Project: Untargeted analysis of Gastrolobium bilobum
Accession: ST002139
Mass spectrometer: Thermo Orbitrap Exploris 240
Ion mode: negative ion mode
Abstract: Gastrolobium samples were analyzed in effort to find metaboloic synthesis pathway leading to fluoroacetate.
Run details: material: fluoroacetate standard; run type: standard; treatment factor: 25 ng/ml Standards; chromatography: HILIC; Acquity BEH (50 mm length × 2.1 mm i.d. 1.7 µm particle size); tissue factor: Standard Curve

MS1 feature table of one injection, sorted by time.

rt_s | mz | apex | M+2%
17 | 207.070 | 3.4e4 | -
17 | 171.832 | 2.3e5 | -
17 | 134.865 | 1.9e5 | -
17 | 136.863 | 9.1e4 | -
17 | 173.829 | 5.2e4 | -
17 | 202.906 | 3.2e4 | -
17 | 332.007 | 2.9e4 | -
17 | 159.919 | 2.6e4 | -
17 | 265.951 | 2.3e4 | -
17 | 159.887 | 5.3e4 | -
17 | 155.874 | 4.3e4 | -
18 | 173.926 | 2.0e5 | -
18 | 273.891 | 5.0e4 | -
18 | 132.992 | 4.1e4 | -
18 | 294.831 | 3.4e4 | -
18 | 236.953 | 2.9e4 | -
18 | 255.990 | 2.4e4 | -
18 | 157.872 | 2.4e4 | -
18 | 217.854 | 3.8e4 | -
18 | 158.975 | 3.7e4 | -
18 | 118.016 | 2.3e4 | -
18 | 212.911 | 2.3e5 | -
18 | 82.029 | 3.1e4 | -
18 | 323.814 | 2.5e4 | -
18 | 287.860 | 2.3e4 | -
18 | 102.932 | 1.8e5 | -
18 | 244.849 | 7.1e4 | -
18 | 219.872 | 6.3e4 | -
18 | 114.934 | 4.6e4 | -
18 | 314.879 | 4.3e4 | -
18 | 234.820 | 3.8e4 | -
18 | 338.879 | 3.7e4 | -
18 | 160.936 | 3.1e4 | -
18 | 104.954 | 2.7e4 | -
18 | 135.895 | 1.7e5 | -
18 | 216.854 | 1.3e5 | -
18 | 329.124 | 9.0e4 | -
18 | 313.837 | 7.8e4 | -
18 | 132.900 | 7.8e4 | -
18 | 208.935 | 4.4e4 | -
18 | 310.842 | 4.3e4 | -
18 | 183.992 | 3.6e4 | -
18 | 157.863 | 3.0e4 | -
18 | 319.095 | 2.8e4 | -
18 | 349.908 | 2.3e4 | -
18 | 200.859 | 1.4e5 | -
18 | 157.901 | 1.2e5 | -
18 | 328.850 | 8.7e4 | -
18 | 257.857 | 6.1e4 | -
18 | 328.810 | 5.8e4 | -
18 | 216.981 | 4.6e4 | -
18 | 199.851 | 4.5e4 | -
18 | 174.887 | 3.5e4 | -
18 | 334.892 | 2.9e4 | -
18 | 186.911 | 2.5e4 | -
18 | 222.841 | 2.4e4 | -
18 | 185.911 | 1.4e5 | -
18 | 209.093 | 4.0e4 | -
18 | 201.859 | 3.7e4 | -
18 | 131.071 | 3.1e4 | -
18 | 184.916 | 3.0e4 | -
18 | 158.901 | 3.0e4 | -
18 | 367.906 | 2.8e4 | -
18 | 118.927 | 2.7e4 | -
18 | 360.002 | 2.5e4 | -
19 | 348.907 | 1.2e5 | -
19 | 230.901 | 5.8e4 | -
19 | 272.883 | 4.7e4 | -
19 | 202.882 | 3.5e4 | -
19 | 399.844 | 3.4e4 | -
19 | 147.019 | 3.1e4 | -
19 | 314.835 | 2.9e4 | -
19 | 244.044 | 2.8e4 | -
19 | 271.166 | 2.5e4 | -
19 | 102.957 | 7.3e4 | -
19 | 284.841 | 6.2e4 | -
19 | 330.847 | 4.9e4 | -
19 | 165.023 | 3.2e4 | -
19 | 159.066 | 1.5e5 | -
19 | 383.189 | 1.0e5 | -
19 | 97.066 | 4.8e4 | -
19 | 262.908 | 4.6e4 | -
19 | 241.989 | 2.7e4 | -
19 | 442.937 | 2.4e4 | -
19 | 258.992 | 1.1e5 | -
19 | 355.158 | 8.7e4 | -
19 | 227.054 | 5.7e4 | -
19 | 96.020 | 4.1e4 | -
19 | 213.911 | 3.1e4 | -
19 | 223.908 | 2.6e4 | -
19 | 339.200 | 6.5e4 | -
19 | 227.907 | 3.8e4 | -
19 | 289.891 | 2.9e4 | -
19 | 94.925 | 2.4e4 | -
19 | 242.960 | 6.6e4 | -
19 | 128.929 | 6.4e4 | -
19 | 185.082 | 2.4e4 | -
20 | 325.184 | 2.1e5 | -
20 | 137.036 | 1.6e5 | -
20 | 146.928 | 9.6e4 | -
